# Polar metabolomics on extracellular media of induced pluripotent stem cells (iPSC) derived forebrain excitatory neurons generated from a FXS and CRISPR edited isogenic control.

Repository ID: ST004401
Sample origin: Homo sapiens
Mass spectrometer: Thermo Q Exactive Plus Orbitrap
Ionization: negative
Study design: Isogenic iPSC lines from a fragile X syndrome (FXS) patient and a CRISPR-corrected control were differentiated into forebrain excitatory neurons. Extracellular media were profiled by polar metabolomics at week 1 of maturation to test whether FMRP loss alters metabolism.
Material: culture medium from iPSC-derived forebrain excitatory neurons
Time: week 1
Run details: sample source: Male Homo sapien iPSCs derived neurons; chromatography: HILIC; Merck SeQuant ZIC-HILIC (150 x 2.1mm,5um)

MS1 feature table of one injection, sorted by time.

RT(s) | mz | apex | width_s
747 | 144.019 | 6.9e4 | 23
747 | 126.030 | 6.4e4 | 20
747 | 220.084 | 5.8e4 | 3
747 | 234.100 | 4.8e4 | 4
747 | 100.003 | 4.8e4 | 90
747 | 206.068 | 4.4e4 | 19
747 | 227.068 | 4.2e4 | 12
747 | 151.070 | 4.1e4 | 6
747 | 271.095 | 4.0e4 | 22
747 | 231.100 | 4.0e4 | 14
747 | 278.116 | 3.7e4 | 3
747 | 170.072 | 3.5e4 | 15
747 | 294.111 | 3.3e4 | 26
747 | 268.096 | 3.2e4 | 9
749 | 132.019 | 1.2e5 | 20
749 | 185.046 | 8.6e4 | 25
749 | 149.035 | 7.3e4 | 52
749 | 132.039 | 7.3e4 | 26
749 | 88.969 | 6.1e4 | 16
749 | 84.019 | 5.7e4 | 35
749 | 119.035 | 5.4e4 | 12
749 | 218.104 | 5.3e4 | 35
749 | 112.050 | 4.6e4 | 23
749 | 149.082 | 4.0e4 | 7
749 | 92.032 | 3.9e4 | 14
749 | 215.057 | 3.6e4 | 17
749 | 102.018 | 3.2e4 | 10
750 | 78.958 | 1.9e5 | 126
750 | 118.903 | 1.8e5 | 244
752 | 150.030 | 1.6e5 | 41
752 | 185.083 | 1.3e5 | 39
752 | 134.071 | 1.3e5 | 20
752 | 162.078 | 1.1e5 | 36
752 | 143.035 | 1.0e5 | 12
752 | 176.046 | 9.2e4 | 33
752 | 232.084 | 8.9e4 | 9
752 | 162.030 | 8.8e4 | 12
752 | 170.046 | 8.2e4 | 25
752 | 123.030 | 8.2e4 | 22
752 | 190.061 | 7.7e4 | 13
752 | 98.035 | 7.7e4 | 12
752 | 189.041 | 5.7e4 | 39
752 | 158.054 | 5.4e4 | 36
752 | 197.083 | 5.1e4 | 28
752 | 115.050 | 4.6e4 | 58
752 | 141.030 | 4.5e4 | 22
752 | 239.068 | 4.2e4 | 7
752 | 106.980 | 4.1e4 | 7
752 | 137.054 | 4.0e4 | 14
752 | 139.061 | 3.9e4 | 10
752 | 148.070 | 3.7e4 | 6
752 | 163.050 | 3.6e4 | 28
752 | 172.938 | 3.6e4 | 10
752 | 195.067 | 3.3e4 | 10
752 | 84.027 | 3.3e4 | 6
752 | 242.105 | 6.9e4 | 35
752 | 222.078 | 4.1e4 | 9
753 | 119.024 | 2.7e5 | 54
753 | 144.056 | 2.6e5 | 54
753 | 116.024 | 2.2e5 | 35
753 | 216.089 | 2.1e5 | 36
753 | 158.046 | 1.9e5 | 54
753 | 190.073 | 1.7e5 | 49
753 | 196.062 | 1.5e5 | 12
753 | 117.020 | 1.3e5 | 6
753 | 174.078 | 1.2e5 | 19
753 | 156.056 | 1.2e5 | 54
753 | 169.051 | 1.2e5 | 39
753 | 199.062 | 1.1e5 | 46
753 | 203.093 | 1.0e5 | 55
753 | 172.051 | 9.5e4 | 39
753 | 135.067 | 8.8e4 | 35
753 | 152.001 | 7.9e4 | 114
753 | 223.073 | 6.9e4 | 10
753 | 146.046 | 6.7e4 | 20
753 | 147.055 | 5.5e4 | 32
753 | 108.032 | 5.2e4 | 25
753 | 219.088 | 5.2e4 | 33
753 | 122.975 | 5.0e4 | 13
753 | 201.089 | 4.9e4 | 16
753 | 215.068 | 4.7e4 | 7
753 | 122.071 | 4.5e4 | 19
753 | 207.088 | 4.4e4 | 30
753 | 139.014 | 4.0e4 | 33
753 | 95.060 | 3.9e4 | 20
753 | 227.093 | 3.9e4 | 10
753 | 109.003 | 3.5e4 | 10
753 | 258.100 | 3.4e4 | 26
753 | 214.109 | 3.3e4 | 7
753 | 125.899 | 3.3e4 | 10
753 | 238.085 | 3.3e4 | 20
755 | 117.045 | 6.6e4 | 26
758 | 155.065 | 6.3e4 | 22
758 | 187.098 | 3.5e4 | 25
758 | 117.055 | 3.3e4 | 23
758 | 167.107 | 3.2e4 | 10
759 | 87.044 | 2.8e5 | 205
759 | 221.154 | 6.9e4 | 81
759 | 79.029 | 6.5e4 | 23
759 | 151.075 | 4.1e4 | 82
759 | 287.039 | 4.0e4 | 22
759 | 160.070 | 3.4e4 | 7
759 | 186.067 | 3.4e4 | 9
760 | 331.184 | 5.4e4 | 16
760 | 110.071 | 3.8e4 | 40
760 | 395.251 | 3.7e4 | 14
762 | 121.028 | 2.1e5 | 298
762 | 117.020 | 1.5e5 | 9
762 | 219.066 | 1.1e5 | 23
762 | 265.057 | 9.3e4 | 20
762 | 158.071 | 9.1e4 | 46
762 | 243.081 | 7.6e4 | 25
762 | 187.073 | 4.6e4 | 36
762 | 215.068 | 4.5e4 | 6
762 | 294.179 | 4.3e4 | 61
762 | 153.030 | 4.1e4 | 9
762 | 371.176 | 3.7e4 | 15
762 | 201.041 | 3.5e4 | 6
762 | 208.062 | 3.4e4 | 6
762 | 156.066 | 3.3e4 | 23
762 | 197.057 | 3.3e4 | 7
762 | 106.036 | 3.2e4 | 7
762 | 257.079 | 3.1e4 | 7
763 | 185.090 | 1.4e5 | 22
763 | 230.076 | 1.4e5 | 23
763 | 151.117 | 9.1e4 | 17
763 | 291.055 | 5.3e4 | 20
763 | 211.097 | 3.5e4 | 101
763 | 139.006 | 3.4e4 | 14
765 | 170.996 | 1.4e5 | 80
765 | 319.064 | 1.2e5 | 14
765 | 238.128 | 5.0e4 | 32
765 | 146.094 | 4.8e4 | 17
765 | 191.019 | 4.4e4 | 19
765 | 117.055 | 3.7e4 | 33
765 | 283.074 | 3.6e4 | 26
765 | 163.039 | 3.2e4 | 27
765 | 106.980 | 3.2e4 | 6
765 | 236.105 | 3.2e4 | 72
766 | 259.059 | 4.6e4 | 27
766 | 173.957 | 3.9e4 | 33
766 | 159.893 | 3.7e4 | 33
766 | 144.066 | 3.7e4 | 87
766 | 119.043 | 3.6e4 | 10
768 | 235.121 | 1.8e5 | 72
768 | 146.965 | 1.5e5 | 36
768 | 115.920 | 5.6e4 | 22
768 | 107.933 | 4.0e4 | 30
769 | 203.088 | 1.2e5 | 26
769 | 100.932 | 5.5e4 | 19
769 | 71.012 | 4.2e4 | 55
769 | 156.894 | 3.9e4 | 27
770 | 74.023 | 2.1e5 | 109
770 | 74.992 | 1.5e5 | 20
770 | 151.039 | 3.8e4 | 48
773 | 117.020 | 1.4e5 | 10
773 | 104.024 | 8.7e4 | 36
773 | 176.057 | 8.3e4 | 10
773 | 165.091 | 6.3e4 | 106
773 | 115.014 | 6.2e4 | 19
773 | 182.056 | 5.7e4 | 4
773 | 119.035 | 5.4e4 | 13
773 | 97.003 | 5.3e4 | 10
773 | 153.030 | 5.3e4 | 10
773 | 174.041 | 5.0e4 | 7
773 | 197.083 | 4.9e4 | 10
773 | 192.077 | 4.7e4 | 6
773 | 136.014 | 4.6e4 | 10
773 | 153.066 | 4.4e4 | 36
773 | 125.899 | 4.4e4 | 20
773 | 164.057 | 4.3e4 | 9
773 | 141.030 | 3.9e4 | 9
773 | 181.051 | 3.9e4 | 12
773 | 201.089 | 3.8e4 | 13
773 | 215.057 | 3.8e4 | 14
773 | 187.073 | 3.8e4 | 14
773 | 176.065 | 3.7e4 | 7
773 | 123.038 | 3.6e4 | 7
773 | 217.084 | 3.6e4 | 6
773 | 122.071 | 3.6e4 | 9
773 | 168.041 | 3.5e4 | 9
773 | 160.070 | 3.4e4 | 9
773 | 195.067 | 3.4e4 | 9
773 | 106.036 | 3.4e4 | 9
773 | 180.041 | 3.3e4 | 9
775 | 138.030 | 1.2e5 | 23
775 | 220.084 | 5.7e4 | 8
775 | 218.104 | 4.6e4 | 10
775 | 215.068 | 4.1e4 | 12
775 | 222.915 | 4.0e4 | 18
775 | 140.965 | 4.0e4 | 26
776 | 77.968 | 3.4e4 | 51
778 | 112.050 | 3.2e4 | 9
779 | 176.941 | 3.4e4 | 7
779 | 196.935 | 3.3e4 | 12
782 | 105.935 | 1.1e5 | 103
782 | 148.961 | 3.8e4 | 20
784 | 285.111 | 3.2e4 | 13
785 | 126.055 | 2.3e5 | 77
785 | 125.899 | 3.8e4 | 9
788 | 117.020 | 1.7e5 | 6
788 | 228.089 | 1.6e5 | 9
788 | 94.003 | 1.4e5 | 22
788 | 120.019 | 1.4e5 | 48
788 | 170.046 | 9.3e4 | 6
788 | 243.100 | 8.5e4 | 9
788 | 230.105 | 8.3e4 | 5
788 | 143.035 | 8.2e4 | 35
788 | 178.062 | 7.3e4 | 7
788 | 223.073 | 7.0e4 | 3
788 | 244.084 | 7.0e4 | 7
788 | 230.068 | 6.4e4 | 4
788 | 269.116 | 5.8e4 | 4
788 | 119.035 | 5.7e4 | 9
788 | 220.084 | 5.6e4 | 4
788 | 197.083 | 5.0e4 | 32
788 | 160.070 | 5.0e4 | 7
788 | 227.105 | 4.9e4 | 4
788 | 189.041 | 4.9e4 | 13
788 | 187.073 | 4.8e4 | 6
788 | 108.032 | 4.7e4 | 38
788 | 141.030 | 4.6e4 | 17
788 | 146.046 | 4.4e4 | 32
788 | 197.057 | 4.4e4 | 6
788 | 174.041 | 4.0e4 | 7
788 | 231.088 | 3.8e4 | 7
788 | 187.081 | 3.8e4 | 7
788 | 123.038 | 3.8e4 | 6
788 | 256.084 | 3.8e4 | 6
788 | 214.109 | 3.8e4 | 6
788 | 95.060 | 3.6e4 | 40
788 | 266.116 | 3.6e4 | 9
788 | 164.057 | 3.5e4 | 7
788 | 71.012 | 3.5e4 | 6
788 | 188.046 | 3.5e4 | 6
788 | 221.068 | 3.3e4 | 4
788 | 123.066 | 3.2e4 | 10
789 | 154.946 | 1.3e5 | 81
789 | 130.929 | 5.4e4 | 237
789 | 137.054 | 4.9e4 | 29
789 | 186.067 | 4.7e4 | 19
789 | 84.019 | 4.2e4 | 6
789 | 126.030 | 4.0e4 | 12
789 | 136.014 | 3.3e4 | 6
789 | 76.990 | 3.2e4 | 23
790 | 341.192 | 5.2e4 | 16
791 | 165.018 | 3.5e4 | 9
792 | 239.040 | 3.8e4 | 25
792 | 173.957 | 3.7e4 | 36
794 | 134.071 | 1.4e5 | 36
794 | 156.077 | 1.4e5 | 20
794 | 117.019 | 1.4e5 | 6
794 | 104.024 | 9.4e4 | 22
794 | 229.084 | 8.3e4 | 4
794 | 201.089 | 5.8e4 | 23
794 | 370.202 | 5.4e4 | 13
794 | 126.019 | 5.3e4 | 14
794 | 172.070 | 5.0e4 | 49
794 | 182.056 | 4.2e4 | 23
794 | 136.098 | 3.7e4 | 17
794 | 167.107 | 3.7e4 | 26
794 | 121.059 | 3.4e4 | 6
794 | 229.073 | 3.4e4 | 14
794 | 294.135 | 3.3e4 | 52
794 | 253.121 | 3.3e4 | 4
795 | 179.124 | 1.5e5 | 23
795 | 263.125 | 1.3e5 | 23
795 | 253.077 | 7.3e4 | 27
795 | 391.180 | 5.7e4 | 20
795 | 165.074 | 5.3e4 | 10
795 | 144.066 | 4.1e4 | 12
797 | 174.101 | 8.6e4 | 22
797 | 281.151 | 3.7e4 | 159
797 | 191.019 | 3.1e4 | 25
798 | 258.082 | 1.8e5 | 18
798 | 117.019 | 1.3e5 | 6
798 | 76.003 | 5.2e4 | 9
798 | 158.054 | 4.8e4 | 19
798 | 207.088 | 4.7e4 | 19
798 | 92.032 | 4.3e4 | 12
798 | 155.065 | 4.2e4 | 22
798 | 238.084 | 4.0e4 | 3
798 | 384.193 | 3.6e4 | 19
798 | 180.041 | 3.4e4 | 6
798 | 96.959 | 3.4e4 | 20
798 | 84.027 | 3.3e4 | 9
799 | 178.059 | 1.3e5 | 23
799 | 193.035 | 1.2e5 | 40
799 | 125.899 | 4.6e4 | 16
799 | 114.935 | 4.3e4 | 81
799 | 158.126 | 4.2e4 | 87
799 | 347.216 | 3.6e4 | 15
801 | 229.062 | 8.4e4 | 26
801 | 213.084 | 7.2e4 | 27
801 | 293.063 | 6.7e4 | 22
801 | 301.051 | 5.3e4 | 30
801 | 241.092 | 3.3e4 | 20
802 | 117.019 | 1.3e5 | 6
802 | 165.077 | 9.1e4 | 29
802 | 137.046 | 7.7e4 | 27
802 | 168.041 | 4.5e4 | 14
802 | 110.071 | 4.3e4 | 23
804 | 218.068 | 5.6e4 | 42
804 | 155.045 | 4.2e4 | 20
804 | 187.073 | 4.2e4 | 23
804 | 174.041 | 3.9e4 | 9
804 | 217.084 | 3.9e4 | 7
804 | 242.068 | 3.7e4 | 11
804 | 188.082 | 3.6e4 | 10
804 | 76.990 | 3.4e4 | 19
804 | 213.185 | 3.3e4 | 26
804 | 160.892 | 3.2e4 | 12
804 | 245.079 | 3.1e4 | 4
805 | 235.079 | 1.1e5 | 31
805 | 269.055 | 5.0e4 | 20
807 | 156.894 | 3.5e4 | 25
807 | 195.067 | 3.2e4 | 9
808 | 123.901 | 1.1e5 | 103
808 | 212.057 | 5.8e4 | 35
808 | 227.105 | 4.9e4 | 4
808 | 106.048 | 3.6e4 | 6
808 | 181.051 | 3.5e4 | 20
808 | 215.057 | 3.4e4 | 14
810 | 145.040 | 3.2e4 | 6
812 | 117.055 | 3.4e4 | 13
817 | 125.899 | 4.1e4 | 25
820 | 74.992 | 1.9e5 | 49
820 | 107.933 | 4.8e4 | 74
821 | 201.078 | 1.8e5 | 16
821 | 226.073 | 8.7e4 | 4
821 | 155.035 | 8.4e4 | 6
821 | 243.100 | 7.6e4 | 7
821 | 118.003 | 7.6e4 | 7
821 | 182.046 | 7.2e4 | 14
821 | 220.084 | 7.1e4 | 4
821 | 123.030 | 6.4e4 | 13
821 | 219.088 | 6.1e4 | 13
821 | 117.045 | 5.3e4 | 13
821 | 126.019 | 4.6e4 | 17
821 | 252.100 | 4.5e4 | 9
821 | 119.035 | 4.3e4 | 10
821 | 158.054 | 4.1e4 | 13
821 | 187.073 | 4.0e4 | 9
821 | 201.089 | 3.9e4 | 13
821 | 266.116 | 3.8e4 | 3
821 | 259.095 | 3.7e4 | 7
821 | 257.079 | 3.6e4 | 4
821 | 206.068 | 3.5e4 | 14
821 | 194.056 | 3.5e4 | 10
821 | 187.098 | 3.2e4 | 7
821 | 285.111 | 3.1e4 | 4
823 | 94.003 | 1.4e5 | 13
823 | 117.020 | 1.4e5 | 10
823 | 159.030 | 1.0e5 | 17
823 | 177.041 | 8.2e4 | 17
823 | 79.029 | 7.3e4 | 13
823 | 94.040 | 6.8e4 | 9
823 | 104.024 | 6.7e4 | 16
823 | 76.003 | 5.9e4 | 13
823 | 97.003 | 5.2e4 | 7
823 | 146.046 | 4.9e4 | 9
823 | 141.066 | 4.6e4 | 23
823 | 227.104 | 4.0e4 | 6
823 | 141.030 | 3.9e4 | 16
823 | 115.050 | 3.7e4 | 30
823 | 182.056 | 3.2e4 | 19
823 | 221.068 | 3.2e4 | 6
823 | 168.077 | 3.2e4 | 17
825 | 87.044 | 2.9e5 | 52
825 | 84.019 | 6.2e4 | 22
825 | 112.936 | 4.7e4 | 15
825 | 91.039 | 4.6e4 | 83
825 | 163.039 | 3.6e4 | 30
825 | 137.071 | 3.4e4 | 6
825 | 139.014 | 3.4e4 | 9
825 | 93.045 | 3.2e4 | 17
830 | 117.927 | 2.8e5 | 64
830 | 72.992 | 3.6e4 | 12
830 | 155.045 | 3.5e4 | 26
833 | 118.008 | 3.2e4 | 6
836 | 160.892 | 3.6e4 | 28
837 | 117.019 | 1.7e5 | 7
837 | 147.030 | 1.5e5 | 6
837 | 228.089 | 1.4e5 | 4
837 | 225.089 | 1.3e5 | 4
837 | 241.084 | 8.9e4 | 4
837 | 218.068 | 8.6e4 | 6
837 | 147.055 | 8.4e4 | 6
837 | 143.036 | 8.0e4 | 10
837 | 232.084 | 7.5e4 | 4
837 | 219.088 | 6.8e4 | 4
837 | 242.105 | 6.8e4 | 5
837 | 215.093 | 6.7e4 | 6
837 | 176.082 | 6.7e4 | 6
837 | 182.046 | 6.6e4 | 6
837 | 215.057 | 6.6e4 | 4
837 | 144.019 | 6.5e4 | 6
837 | 115.029 | 6.5e4 | 6
837 | 230.068 | 6.2e4 | 3
837 | 158.054 | 5.3e4 | 6
